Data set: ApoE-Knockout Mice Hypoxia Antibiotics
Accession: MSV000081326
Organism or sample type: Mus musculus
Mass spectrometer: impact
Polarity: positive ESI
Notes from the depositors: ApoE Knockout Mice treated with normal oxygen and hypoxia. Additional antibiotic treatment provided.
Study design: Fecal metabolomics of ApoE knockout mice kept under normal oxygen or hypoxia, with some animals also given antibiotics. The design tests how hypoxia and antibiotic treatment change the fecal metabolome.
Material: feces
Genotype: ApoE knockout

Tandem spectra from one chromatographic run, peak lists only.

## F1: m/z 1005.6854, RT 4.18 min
104.1061:12 184.0727:48 185.0768:2 341.3020:4 487.2796:3 506.3587:4 507.3643:2 524.3701:100 525.3740:28 526.3758:6 546.3502:4

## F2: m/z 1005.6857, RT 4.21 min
104.1063:10 184.0725:40 185.0764:3 506.3582:4 524.3700:100 525.3730:25 526.3778:5 546.3513:3

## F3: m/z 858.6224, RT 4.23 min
155.0106:3 184.0721:7 198.0525:4 216.0614:3 310.3109:5 333.3332:2 341.3039:100 342.3071:25 343.3075:3 421.2693:8 464.3151:24 465.3181:5 482.3248:32 483.3306:9 484.3278:3 487.2752:2 546.3535:3

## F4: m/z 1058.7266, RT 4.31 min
104.1058:30 105.1074:5 184.0726:25 185.0741:5 198.0877:2 487.2805:28 488.2806:11 506.3618:7 507.3743:3 524.2916:5 524.3693:100 525.3757:28 526.3739:5 536.3687:4 538.3421:4 538.3798:3 546.3528:62 547.3567:22 548.3615:5 1047.7382:11 1048.7563:7 1049.7513:4

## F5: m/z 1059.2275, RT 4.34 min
104.1067:42 105.1089:4 106.1152:3 184.0723:24 185.0751:3 341.3083:3 487.2790:20 488.2812:10 489.2807:3 506.3564:8 524.3705:100 525.3732:26 526.3783:5 536.3699:6 538.3872:4 546.3519:66 547.3566:13 548.3585:3 1047.7297:11 1048.7361:11 1049.7518:2 1059.2231:2

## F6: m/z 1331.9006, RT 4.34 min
104.1067:28 184.0744:4 487.2776:27 488.2797:6 489.2919:2 524.3700:10 525.3741:7 538.3846:6 546.3534:100 547.3571:30 548.3004:2 548.3561:9 627.4786:4 806.0401:3 1048.7344:3 1066.6884:3 1067.7177:3 1069.5341:4 1069.7134:19 1070.7186:14 1071.7247:10 1072.7275:3

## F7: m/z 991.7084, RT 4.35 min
104.1062:13 184.0725:49 185.0761:3 506.3622:7 507.3650:2 524.3705:100 525.3734:31 526.3760:6

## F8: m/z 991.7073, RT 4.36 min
104.1060:19 184.0732:40 185.0753:3 258.1134:2 506.3596:8 507.3669:5 524.3702:100 525.3721:36 526.3755:6 546.3478:3

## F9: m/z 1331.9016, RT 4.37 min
63.0028:4 87.1013:4 104.1069:45 184.0718:12 487.1645:4 487.2775:30 488.2804:7 524.3698:29 525.3643:13 538.3863:4 539.3950:7 546.2454:5 546.3512:100 547.3566:31 548.3567:8 627.4677:4 1047.7189:4 1069.7135:38 1070.7178:16 1071.7261:7 1072.7115:4 1329.8992:5

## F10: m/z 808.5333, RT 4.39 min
86.1006:8 104.1048:70 146.9794:18 164.9867:9 184.0722:40 213.1574:10 264.1065:8 301.1743:10 332.2305:9 341.2966:13 358.2146:7 487.2794:100 488.2871:27 488.4671:11 489.2436:8 507.3670:12 543.3328:9 546.3525:74 547.3600:36 548.3513:10 749.5052:10 804.9927:8

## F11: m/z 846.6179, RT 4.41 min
104.1064:25 146.9819:2 487.2794:55 488.2825:13 489.2823:3 546.3521:100 547.3553:22 548.3576:5

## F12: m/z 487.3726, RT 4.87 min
107.0834:6 109.1000:9 121.1006:7 131.0511:6 135.0867:6 144.0302:6 147.1128:6 159.0754:11 167.1060:6 183.0619:6 192.1026:7 195.1228:13 197.0798:13 229.0888:7 230.1571:7 265.1429:7 293.2505:7 329.2568:7 447.2676:11 472.2747:6 485.3613:15 487.3669:100

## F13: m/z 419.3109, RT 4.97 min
89.0617:7 91.0516:6 95.0877:6 98.9846:6 116.9942:7 123.0441:6 124.9994:5 135.1132:7 136.0743:23 147.0426:7 149.0924:6 155.0103:7 162.9948:5 165.0124:6 165.0531:15 173.0242:6 225.1694:6 227.1369:5 245.2203:5 318.1327:6 417.2966:5 419.3116:100

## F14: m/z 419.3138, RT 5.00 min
93.0712:9 113.0010:8 124.1060:6 127.0763:7 131.0876:7 135.1177:7 136.0780:15 155.0067:5 159.1132:7 165.0684:9 187.1476:6 203.0035:6 205.0401:7 242.2017:6 284.1927:7 302.1978:9 303.0951:7 333.1018:6 419.3116:100

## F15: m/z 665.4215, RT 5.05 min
109.0993:4 137.0967:3 151.1570:3 153.0963:3 179.1442:2 184.0707:4 187.1123:4 215.1594:3 219.2093:3 271.2119:3 277.1825:3 299.2016:3 304.1779:3 315.1941:6 317.2108:4 339.2902:3 355.1907:3 419.3153:10 523.4688:8 524.4754:4 663.4505:4 665.4253:100

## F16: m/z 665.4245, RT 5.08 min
106.0638:3 109.0397:3 135.1173:5 137.1386:5 164.0696:3 201.1700:5 211.1466:3 218.1491:5 233.1726:3 239.1126:4 309.2225:3 317.2065:6 349.1914:4 352.1833:3 401.2555:4 419.3010:3 523.4730:8 524.4751:4 553.5012:3 662.4797:5 663.3922:6 665.4226:100

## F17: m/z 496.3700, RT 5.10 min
86.0975:7 98.9836:4 104.1064:28 105.0980:5 110.0652:2 113.0201:2 121.1028:2 124.9977:5 155.0054:2 163.0136:2 165.0919:2 184.0733:100 185.0748:8 186.0785:3 187.1102:2 258.1108:3 313.2747:4 314.2720:2 322.3455:16 323.3513:3 340.3570:5 478.3331:5

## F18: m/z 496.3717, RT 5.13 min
86.0955:4 98.9829:5 104.1062:33 105.1082:3 111.1193:2 125.0004:11 140.0680:3 155.0078:5 167.0932:3 173.1317:3 184.0726:100 185.0760:6 221.0883:3 313.2726:6 322.3438:20 323.3499:7 324.3489:3 340.3546:7 420.3070:2 459.3105:3 476.3532:2 494.3549:3

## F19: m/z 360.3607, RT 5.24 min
91.0540:67 92.0566:4 105.0326:4 119.0867:20 123.1119:4 133.0993:4 137.0173:5 160.0490:5 163.0737:4 185.8399:4 267.9464:3 268.2975:100 269.2601:3 269.3021:36 270.3094:9 279.2127:5 340.3545:8 360.3614:75

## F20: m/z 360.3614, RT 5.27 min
90.9623:5 90.9832:8 91.0532:45 92.0580:11 119.0813:9 120.0886:4 135.1241:6 167.0877:5 183.1239:5 193.1612:5 199.1462:5 268.2979:100 269.3023:20 270.3037:5 302.2151:7 358.2482:5 360.3610:72

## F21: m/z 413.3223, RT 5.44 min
109.0917:8 120.0903:8 121.1029:9 135.1138:7 136.1191:10 149.0952:7 149.1317:7 163.0966:8 187.1298:7 211.1390:7 245.1460:8 263.1881:9 272.1407:8 283.2034:8 378.3329:7 411.3526:5 413.3229:100

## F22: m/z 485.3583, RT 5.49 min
104.1103:2 109.0896:2 123.0765:2 127.0717:2 152.0371:2 159.0754:2 165.0913:2 166.0548:1 166.0949:2 186.0677:2 187.0703:3 197.0798:2 198.0825:2 207.1030:2 275.1017:1 321.2758:15 322.2797:5 323.2708:1 375.3675:1 482.4157:2 483.3753:2 485.3591:100

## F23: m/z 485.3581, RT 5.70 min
85.0210:6 95.0897:7 99.0745:7 119.0888:7 140.0431:6 161.0961:6 163.1550:8 164.1409:7 178.1592:9 187.0759:9 196.1311:6 202.1078:6 239.7657:6 247.1481:7 253.1958:6 257.2229:6 299.1699:6 321.2766:13 341.3010:6 349.2928:6 483.3785:31 485.3583:100

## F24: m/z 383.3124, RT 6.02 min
109.0675:8 109.1042:7 124.0905:8 129.0504:7 135.1126:6 157.1050:5 191.1847:6 216.1214:6 317.0291:7 381.2964:24 383.3126:100

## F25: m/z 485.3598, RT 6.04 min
106.0646:4 107.0690:3 109.0979:5 121.0634:4 127.1100:3 135.1172:2 147.1123:3 159.1194:3 165.0914:3 184.0765:2 190.0491:2 243.2184:2 282.2723:2 285.0898:2 323.2143:3 351.2025:2 393.3210:2 420.4144:3 467.3392:2 482.3463:5 483.3740:3 485.3591:100

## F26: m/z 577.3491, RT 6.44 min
121.0963:6 135.1219:7 137.0694:6 139.0764:6 142.9340:11 164.9192:43 177.1454:8 184.0727:18 189.1745:6 191.0388:7 191.1049:8 197.1309:5 198.0833:13 200.0861:7 205.1913:5 220.0799:6 223.1898:7 272.0947:7 297.7144:6 312.1375:6 449.2794:6 577.3486:100

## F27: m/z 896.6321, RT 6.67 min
216.0864:5 252.2713:8 264.2661:13 265.2525:7 272.2544:9 282.2799:48 283.2815:11 285.1775:5 300.1557:5 300.2913:24 301.2230:5 318.2964:5 518.4937:8 536.5030:18 537.4997:10 554.5125:100 555.5173:29 556.5191:6 572.5212:62 573.4346:6 573.5247:17 574.5361:6

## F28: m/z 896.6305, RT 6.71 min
95.0814:8 241.1802:7 252.2622:9 264.2652:25 265.2497:9 272.2603:25 282.2791:46 283.2846:19 300.2119:7 300.2885:37 301.2959:17 314.2663:8 318.3003:8 328.2832:7 536.5084:17 537.5051:19 554.5126:100 555.5143:33 556.5210:18 572.5223:54 573.5244:41 574.5131:9

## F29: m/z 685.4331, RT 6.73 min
81.0688:4 84.0817:5 91.0554:5 101.0686:4 125.0907:6 146.9559:5 177.1215:4 184.0730:6 188.1077:5 233.1729:6 264.2640:7 265.1040:5 265.2661:4 276.2856:5 282.2847:12 327.2833:5 338.0118:5 423.3635:5 497.2503:5 553.3423:6 683.4901:7 685.4361:100

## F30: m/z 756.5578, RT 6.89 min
184.0729:100 185.0784:3 496.3434:2 756.5590:42

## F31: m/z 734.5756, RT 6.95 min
184.0731:56 252.2666:9 254.2480:5 264.2670:37 265.2531:17 266.2558:8 272.2571:13 282.2780:94 283.2820:21 300.2895:50 301.2934:13 314.2664:5 344.2711:5 506.4926:5 518.4998:7 536.5056:29 537.5050:11 554.5130:100 555.5147:44 556.5199:12 572.5206:35 573.5286:10

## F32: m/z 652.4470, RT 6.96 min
143.0831:7 150.1427:7 178.1213:7 184.0750:21 191.0911:6 194.1256:6 218.0168:7 218.1527:100 219.1531:22 264.2684:16 265.2723:15 266.2773:7 282.2782:13 283.2414:9 311.2656:7 354.3654:9 435.2988:99 436.3032:38 437.3030:18 453.7859:7 477.2997:6 649.4215:10

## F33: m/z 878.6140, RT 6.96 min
198.2200:7 247.2203:6 247.2463:7 252.2668:13 253.2686:6 264.2673:100 264.3136:6 265.2711:25 266.2806:7 272.2604:14 277.2863:6 282.2772:30 506.4916:18 508.4993:8 518.4958:59 519.4916:30 520.5059:10 536.5022:47 537.5056:13 556.5318:6 581.2717:7 860.6134:18

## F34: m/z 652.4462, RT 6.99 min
184.0742:21 185.0786:10 218.1530:100 219.1552:10 250.2534:20 264.2692:32 265.2596:9 266.2771:13 282.2785:17 283.2706:9 314.1778:7 317.3200:7 329.2931:8 338.3341:11 423.3799:8 435.2973:71 436.2998:25 509.4656:8 636.4080:9 649.4512:9 650.4476:12 652.4486:10

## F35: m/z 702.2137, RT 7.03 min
167.0538:34 184.0719:11 223.0626:52 224.0622:16 225.0426:31 250.2529:15 281.0487:16 285.0090:38 297.0806:17 299.0606:56 300.0635:24 303.0180:12 341.0214:16 355.0691:100 356.0691:38 357.0638:18 359.0286:48 360.0299:21 361.0264:13 371.1014:15 373.0840:16 429.0884:28

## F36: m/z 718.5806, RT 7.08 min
106.0668:14 109.1022:17 184.0722:87 185.0831:15 252.2668:14 256.2628:23 262.2345:15 264.2658:33 265.2570:29 282.2769:53 284.2923:16 300.2874:49 301.2930:23 318.3002:38 520.5051:21 521.4996:16 536.5103:14 538.4470:13 538.5163:100 539.5262:53 540.5409:14 556.5296:50

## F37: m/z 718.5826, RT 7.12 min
79.0555:11 133.0883:14 184.0723:59 264.2666:50 266.2863:19 267.1248:13 282.2789:46 284.2940:18 300.2878:45 301.2929:14 318.2994:29 319.3044:16 379.2714:12 520.4996:45 521.5079:12 538.5162:100 539.5192:37 540.5273:16 556.5318:43 557.5331:41 716.5214:14 716.6490:14

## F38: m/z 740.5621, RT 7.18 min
86.0955:10 87.0418:8 135.1219:8 146.9825:8 169.0813:8 184.0711:13 186.0803:7 199.1099:7 204.0975:11 292.2253:10 299.2524:8 308.2236:7 342.2245:8 352.2246:8 393.1989:7 399.8886:8 410.7289:8 578.3326:9 670.4293:10 737.4737:11 738.5217:11 740.5647:100

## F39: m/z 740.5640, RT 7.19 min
89.0599:11 124.0795:9 132.0997:9 146.9753:9 172.1062:9 179.1149:9 184.0696:9 187.1096:13 218.1551:9 280.3022:9 285.2369:10 319.6835:9 412.3651:9 419.7495:9 430.3167:10 459.8213:9 483.7648:11 551.3811:11 560.4899:11 737.5022:13 738.5486:50 740.5671:100

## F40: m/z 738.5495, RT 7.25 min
81.0671:4 87.1015:5 117.0740:4 128.0728:3 163.1119:3 175.1327:3 184.0747:23 185.0735:4 190.1316:3 265.1755:4 282.2759:5 293.2065:3 353.2492:4 409.7729:4 418.2452:4 555.5424:4 566.8487:3 578.5288:4 644.0872:3 735.5033:4 735.5460:5 738.5467:100

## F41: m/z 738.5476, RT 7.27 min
104.0981:4 127.0742:4 159.1259:4 184.0734:13 185.0748:4 265.2177:5 280.1989:5 296.2253:4 320.2820:4 342.2466:5 484.3286:4 521.3635:5 536.3488:4 540.4334:4 549.2977:5 555.5239:5 587.0283:5 654.3062:4 697.0468:5 699.4146:5 700.4683:5 738.5490:100

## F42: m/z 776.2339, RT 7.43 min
149.0414:20 167.0543:24 223.0628:81 225.0432:20 227.0380:13 239.0976:15 266.9964:16 281.0489:15 285.0081:37 297.0779:13 299.0614:87 300.0577:14 303.0228:25 341.0187:17 355.0677:100 356.0682:26 357.0697:25 359.0287:80 360.0269:22 371.1016:20 373.0755:17 429.0881:31

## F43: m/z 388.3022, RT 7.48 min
79.0325:8 91.0527:6 101.0569:14 106.0372:6 106.0645:100 107.0649:12 111.0452:6 129.0505:9 147.0598:11 150.0696:6 247.1672:6 296.3267:4

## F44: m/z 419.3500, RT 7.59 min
111.1102:5 124.8993:6 125.0604:13 141.0541:5 153.0185:6 153.0536:100 154.0559:15 178.0466:4 189.1608:4 318.2324:5 361.3079:5 400.3625:4

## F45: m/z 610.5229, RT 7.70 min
109.0960:10 115.0853:18 116.0960:7 133.0973:7 173.1322:7 175.1510:17 182.1070:8 203.1429:8 240.2713:11 241.2578:9 251.2428:9 264.2675:100 265.2733:26 266.2904:13 269.3047:10 282.2762:36 333.2932:8 351.2788:7 365.3203:9 368.3969:8 423.3314:8 608.5049:9

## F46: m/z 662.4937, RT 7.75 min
90.9737:8 95.0877:9 128.0294:8 147.0983:8 270.2778:9 295.1223:9 305.2588:8 322.2604:9 344.2052:7 352.2242:11 403.2631:9 405.3749:9 421.2589:8 477.2124:8 495.2635:9 551.6611:7 594.3745:7 594.5073:100 595.5035:37 596.4422:8 596.5168:10 660.6434:7

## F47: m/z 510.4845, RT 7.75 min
85.0284:9 224.2356:17 236.1950:25 236.2374:100 237.2378:37 239.2375:8 240.2719:14 250.2465:11 254.2462:28 255.2558:12 264.1807:8 264.2339:12 264.2681:43 265.2650:12 282.2763:11 283.2856:9 288.0191:9 300.2796:7 310.3161:8 364.7414:8 422.4698:12 508.5727:7

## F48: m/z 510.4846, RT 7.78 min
82.0670:6 91.0557:6 93.0578:6 95.0839:7 142.1318:6 216.1331:6 224.2368:7 225.2442:8 236.2360:100 237.2397:23 240.2700:9 245.2360:6 250.2514:8 252.2682:16 253.2704:7 254.2526:20 264.2322:9 264.2694:40 265.2682:11 267.1344:6 268.2606:10 336.7901:6

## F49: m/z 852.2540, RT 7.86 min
167.0552:21 223.0643:37 225.0491:19 268.9775:21 285.0079:45 297.0821:22 299.0631:63 300.0632:22 341.0210:30 355.0671:100 356.0703:48 357.0690:39 359.0289:40 360.0287:23 371.1000:43 372.1014:26 373.0891:24 374.0889:18 429.0847:30 430.0857:21 431.0933:17 445.1160:23

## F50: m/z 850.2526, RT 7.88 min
167.0560:15 168.0573:12 223.0610:20 225.0521:13 227.0397:14 281.0524:19 285.0139:15 286.0088:15 298.0820:12 299.0627:41 300.0579:16 355.0697:100 356.0663:26 357.0691:16 359.0292:73 360.0307:17 361.0287:14 371.0996:32 373.0797:23 429.0817:48 430.0853:20 446.1190:14

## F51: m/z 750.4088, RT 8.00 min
124.9978:5 131.0716:4 146.9800:3 181.0441:3 184.0727:100 185.0792:6 186.0730:4 215.1475:3 238.1588:3 314.0788:3 366.2032:4 582.4290:4 592.3857:4 653.3146:4 693.3458:3 709.3766:27 710.2858:5 710.3804:13 711.3838:12 712.3846:6 746.6731:4 748.5609:5
